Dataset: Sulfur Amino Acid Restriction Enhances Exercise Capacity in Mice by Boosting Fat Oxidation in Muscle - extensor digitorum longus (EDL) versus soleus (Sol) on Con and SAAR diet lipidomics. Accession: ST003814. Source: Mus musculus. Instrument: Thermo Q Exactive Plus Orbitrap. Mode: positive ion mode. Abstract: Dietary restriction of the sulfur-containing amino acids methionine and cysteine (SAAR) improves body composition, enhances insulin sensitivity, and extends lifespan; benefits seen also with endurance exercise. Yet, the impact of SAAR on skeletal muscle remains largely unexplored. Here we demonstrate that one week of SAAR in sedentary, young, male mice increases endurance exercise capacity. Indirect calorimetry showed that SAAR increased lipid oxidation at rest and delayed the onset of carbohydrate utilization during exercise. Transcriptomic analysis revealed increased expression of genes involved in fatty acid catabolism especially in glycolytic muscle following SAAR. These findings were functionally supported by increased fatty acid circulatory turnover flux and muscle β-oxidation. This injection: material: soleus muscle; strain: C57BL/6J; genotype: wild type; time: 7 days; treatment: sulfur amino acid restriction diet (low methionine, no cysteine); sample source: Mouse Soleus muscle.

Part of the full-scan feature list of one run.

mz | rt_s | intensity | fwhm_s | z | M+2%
622.379 | 407 | 1.4e6 | 60 | - | -
472.326 | 407 | 1.4e6 | 46 | - | -
484.326 | 407 | 1.2e6 | 38 | - | -
412.341 | 407 | 1.2e6 | 10 | - | -
814.442 | 407 | 9.4e5 | 36 | - | -
886.500 | 407 | 9.1e5 | 32 | - | -
358.295 | 407 | 8.7e5 | 7 | - | -
331.154 | 407 | 8.2e5 | 8 | - | -
669.388 | 407 | 5.3e5 | 11 | - | -
734.432 | 407 | 5.1e5 | 39 | - | -
320.206 | 408 | 2.7e6 | 10 | - | -
407.246 | 408 | 2.3e6 | 19 | - | -
458.310 | 408 | 2.2e6 | 42 | - | -
410.274 | 408 | 8.4e5 | 10 | - | -
417.211 | 408 | 5.9e5 | 8 | - | -
280.227 | 408 | 5.9e5 | 6 | - | -
265.216 | 410 | 2.6e6 | 25 | - | -
323.221 | 410 | 2.4e6 | 19 | - | -
293.211 | 410 | 1.5e6 | 56 | - | -
255.122 | 410 | 1.4e6 | 8 | - | -
281.211 | 410 | 1.4e6 | 26 | - | -
902.495 | 410 | 1.3e6 | 29 | 1 | -
722.432 | 410 | 1.3e6 | 35 | 1 | -
976.532 | 410 | 7.3e5 | 17 | - | -
958.521 | 410 | 6.2e5 | 28 | - | -
570.348 | 410 | 5.5e5 | 24 | - | -
828.458 | 411 | 1.7e6 | 35 | - | -
267.195 | 411 | 1.6e6 | 38 | - | -
694.364 | 411 | 1.2e6 | 50 | - | -
632.400 | 411 | 9.5e5 | 50 | - | -
367.247 | 411 | 8.7e5 | 60 | - | -
333.167 | 411 | 8.4e5 | 8 | - | -
419.238 | 411 | 7.2e5 | 6 | - | -
495.300 | 411 | 7.0e5 | 11 | - | -
780.474 | 411 | 5.1e5 | 32 | - | -
594.348 | 413 | 2.1e6 | 51 | 1 | -
706.437 | 413 | 8.2e5 | 29 | - | -
694.437 | 413 | 4.4e5 | 13 | - | -
425.214 | 413 | 3.9e5 | 8 | - | -
272.128 | 414 | 1.9e6 | 8 | - | -
289.179 | 414 | 8.8e5 | 35 | - | -
361.200 | 414 | 8.6e5 | 10 | - | -
594.160 | 414 | 7.9e5 | 7 | - | -
686.395 | 414 | 7.2e5 | 10 | - | -
459.314 | 414 | 5.3e5 | 13 | - | -
928.511 | 414 | 4.6e5 | 11 | - | -
648.395 | 415 | 1.7e6 | 42 | 1 | -
477.289 | 415 | 1.6e6 | 28 | - | -
311.200 | 415 | 1.5e6 | 10 | - | -
606.384 | 415 | 1.2e6 | 68 | - | -
558.363 | 415 | 1.2e6 | 40 | - | -
674.504 | 415 | 8.3e5 | 14 | - | -
829.462 | 415 | 7.1e5 | 28 | - | -
381.263 | 415 | 5.8e5 | 36 | - | -
634.416 | 415 | 5.7e5 | 53 | - | -
684.416 | 415 | 4.6e5 | 14 | - | -
942.527 | 415 | 4.2e5 | 22 | - | -
604.406 | 415 | 4.0e5 | 10 | - | -
335.221 | 417 | 2.0e6 | 75 | - | -
812.463 | 417 | 1.2e6 | 43 | - | -
283.226 | 417 | 1.1e6 | 19 | - | -
720.416 | 417 | 7.2e5 | 71 | - | -
269.174 | 417 | 6.9e5 | 21 | - | -
738.426 | 418 | 1.3e6 | 62 | - | -
550.286 | 418 | 7.7e5 | 21 | - | -
378.248 | 418 | 6.7e5 | 17 | - | -
838.479 | 418 | 4.5e5 | 19 | - | -
616.369 | 418 | 3.7e5 | 13 | - | -
737.415 | 418 | 3.4e5 | 13 | - | -
484.269 | 420 | 2.6e6 | 17 | 1 | -
303.195 | 420 | 1.1e6 | 86 | - | -
755.425 | 420 | 7.9e5 | 39 | - | -
794.453 | 420 | 7.1e5 | 50 | - | -
782.453 | 420 | 6.3e5 | 38 | - | -
482.384 | 420 | 6.0e5 | 51 | - | -
574.395 | 420 | 5.6e5 | 54 | - | -
255.159 | 420 | 5.4e5 | 11 | - | -
778.458 | 420 | 5.4e5 | 40 | - | -
437.258 | 420 | 5.3e5 | 13 | - | -
602.389 | 420 | 5.2e5 | 46 | - | -
944.506 | 420 | 4.9e5 | 21 | - | -
279.159 | 420 | 4.6e5 | 10 | - | -
382.258 | 420 | 4.4e5 | 7 | - | -
614.389 | 420 | 4.1e5 | 43 | - | -
340.248 | 420 | 4.1e5 | 10 | - | -
676.426 | 420 | 4.0e5 | 13 | - | -
337.104 | 421 | 3.1e6 | 8 | 1 | -
351.300 | 421 | 2.6e6 | 8 | 1 | -
532.348 | 421 | 1.6e6 | 44 | - | -
383.279 | 421 | 1.6e6 | 10 | - | -
456.368 | 421 | 9.2e5 | 10 | - | -
500.358 | 421 | 9.1e5 | 71 | - | -
474.342 | 421 | 8.9e5 | 67 | - | -
546.363 | 421 | 8.6e5 | 81 | - | -
528.353 | 421 | 7.9e5 | 47 | - | -
355.247 | 421 | 7.5e5 | 18 | - | -
870.469 | 421 | 6.7e5 | 31 | - | -
620.400 | 421 | 6.4e5 | 47 | - | -
482.347 | 421 | 5.2e5 | 51 | - | -
419.283 | 421 | 5.1e5 | 11 | - | -
646.416 | 421 | 4.8e5 | 42 | - | -
690.442 | 421 | 4.6e5 | 43 | - | -
452.337 | 421 | 4.2e5 | 18 | - | -
578.390 | 421 | 4.0e5 | 39 | - | -
732.546 | 422 | 1.5e6 | 14 | 1 | -
386.289 | 422 | 1.3e6 | 46 | - | -
428.336 | 422 | 1.3e6 | 53 | - | -
486.342 | 422 | 1.2e6 | 78 | - | -
388.305 | 422 | 9.9e5 | 11 | - | -
412.305 | 422 | 9.4e5 | 56 | - | -
351.252 | 422 | 8.5e5 | 50 | - | -
409.258 | 422 | 7.5e5 | 53 | - | -
530.368 | 422 | 7.1e5 | 68 | - | -
454.352 | 422 | 6.3e5 | 63 | - | -
556.384 | 422 | 5.5e5 | 49 | - | -
854.474 | 422 | 5.5e5 | 31 | - | -
348.238 | 422 | 5.4e5 | 10 | - | -
518.368 | 422 | 5.0e5 | 58 | - | -
346.258 | 422 | 4.6e5 | 17 | - | -
514.301 | 422 | 4.2e5 | 17 | - | -
792.437 | 422 | 4.0e5 | 24 | - | -
340.284 | 422 | 4.0e5 | 8 | - | -
496.363 | 422 | 3.9e5 | 53 | - | -
320.206 | 424 | 2.8e6 | 8 | - | -
608.327 | 424 | 1.7e6 | 54 | 1 | -
259.133 | 424 | 8.0e5 | 7 | - | -
369.263 | 424 | 7.4e5 | 22 | - | -
590.389 | 424 | 7.1e5 | 96 | - | -
430.258 | 424 | 5.8e5 | 6 | - | -
544.384 | 424 | 5.7e5 | 71 | - | -
368.315 | 424 | 5.0e5 | 10 | - | -
483.294 | 424 | 3.6e5 | 25 | - | -
394.294 | 425 | 2.6e6 | 14 | 1 | -
375.206 | 425 | 2.2e6 | 8 | - | -
389.185 | 425 | 1.8e6 | 8 | - | -
574.358 | 425 | 1.2e6 | 71 | - | -
477.335 | 425 | 1.0e6 | 57 | - | -
458.180 | 425 | 5.8e5 | 13 | - | -
395.242 | 425 | 3.6e5 | 12 | - | -
271.205 | 427 | 2.5e6 | 86 | - | -
271.169 | 427 | 1.8e6 | 10 | - | -
277.326 | 427 | 1.3e6 | 8 | - | -
253.195 | 427 | 1.0e6 | 12 | - | -
483.256 | 427 | 3.7e5 | 7 | - | -
391.246 | 427 | 3.6e5 | 11 | - | -
871.472 | 427 | 3.4e5 | 6 | - | -
281.174 | 428 | 1.5e6 | 15 | - | -
292.234 | 428 | 6.8e5 | 11 | - | -
309.148 | 428 | 5.8e5 | 6 | - | -
497.235 | 428 | 5.4e5 | 15 | - | -
304.284 | 428 | 4.7e5 | 10 | - | -
575.334 | 429 | 3.3e6 | 8 | 1 | -
342.300 | 429 | 2.4e6 | 10 | 1 | 23
315.135 | 429 | 1.3e6 | 10 | - | -
570.378 | 429 | 9.6e5 | 7 | - | -
496.311 | 429 | 6.5e5 | 26 | - | -
376.284 | 431 | 3.3e6 | 11 | 1 | -
370.331 | 431 | 1.3e6 | 10 | - | -
396.346 | 431 | 1.3e6 | 11 | - | -
261.221 | 431 | 1.2e6 | 17 | - | -
790.587 | 431 | 9.3e5 | 12 | 1 | -
349.237 | 431 | 5.7e5 | 47 | - | -
465.245 | 431 | 5.1e5 | 17 | - | -
440.263 | 431 | 5.0e5 | 6 | - | -
344.162 | 431 | 4.7e5 | 8 | - | -
419.247 | 431 | 4.5e5 | 7 | - | -
669.345 | 431 | 3.6e5 | 10 | - | -
267.174 | 432 | 2.5e6 | 10 | 1 | -
298.346 | 432 | 2.3e6 | 8 | 1 | -
305.211 | 432 | 1.8e6 | 76 | - | -
343.190 | 432 | 1.1e6 | 10 | - | -
363.252 | 432 | 5.0e5 | 14 | - | -
852.494 | 432 | 5.0e5 | 36 | - | -
336.225 | 432 | 4.6e5 | 44 | - | -
401.216 | 432 | 4.4e5 | 12 | - | -
844.573 | 432 | 4.0e5 | 8 | - | -
341.195 | 432 | 3.7e5 | 8 | - | -
407.241 | 432 | 3.5e5 | 8 | - | -
285.184 | 433 | 2.6e6 | 35 | 1 | -
363.206 | 433 | 1.2e6 | 10 | - | -
309.242 | 433 | 1.2e6 | 44 | - | -
572.379 | 433 | 6.2e5 | 61 | - | -
438.321 | 433 | 6.0e5 | 36 | - | -
384.346 | 433 | 5.8e5 | 14 | - | -
266.154 | 433 | 5.5e5 | 6 | - | -
326.268 | 433 | 5.0e5 | 6 | - | -
540.389 | 433 | 4.3e5 | 63 | - | -
434.339 | 433 | 3.9e5 | 7 | - | -
423.273 | 433 | 3.7e5 | 12 | - | -
414.321 | 435 | 3.2e6 | 14 | 1 | -
283.168 | 435 | 2.2e6 | 11 | 1 | -
484.254 | 435 | 2.0e6 | 8 | 1 | -
365.268 | 435 | 1.3e6 | 14 | - | -
259.205 | 435 | 7.2e5 | 113 | - | -
558.421 | 435 | 5.8e5 | 7 | - | -
886.464 | 435 | 5.1e5 | 15 | - | -
265.158 | 435 | 5.1e5 | 8 | - | -
361.190 | 435 | 4.7e5 | 6 | - | -
330.206 | 435 | 4.3e5 | 6 | - | -
604.405 | 435 | 3.8e5 | 35 | - | -
